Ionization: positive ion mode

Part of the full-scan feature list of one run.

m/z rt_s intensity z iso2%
694.688 47 1.5e2 - -
878.589 47 1.4e2 - -
712.660 47 1.2e2 - -
294.852 47 1.2e2 - -
610.725 47 1.2e2 - -
778.648 47 1.2e2 - -
948.571 47 9.4e1 - -
358.841 47 9.3e1 - -
780.646 47 8.4e1 - -
612.725 47 7.2e1 - -
1198.467 47 5.5e1 - -
1123.493 47 5.2e1 - -
542.736 47 1.3e3 - -
122.925 47 9.0e2 - -
458.775 47 8.9e2 1 47
544.737 47 6.6e2 1 -
526.761 47 3.2e2 - -
274.879 47 2.6e2 - -
442.802 47 2.5e2 - -
964.548 47 1.5e2 - -
800.584 47 1.4e2 - -
628.704 47 1.3e2 - -
880.590 47 1.3e2 - -
796.627 47 1.2e2 - -
1048.512 47 1.2e2 - -
946.568 47 1.1e2 - -
1132.469 47 9.8e1 - -
1030.538 47 8.5e1 - -
1036.508 47 7.7e1 - -
1122.450 47 7.3e1 - -
886.546 47 6.8e1 - -
1034.517 47 6.7e1 - -
1126.469 47 6.5e1 - -
1288.401 47 6.1e1 - -
290.848 48 2.9e3 - -
292.851 48 9.7e2 - -
208.889 48 5.6e2 - -
632.663 48 1.8e2 - -
124.926 48 1.8e2 - -
543.746 48 1.1e2 - -
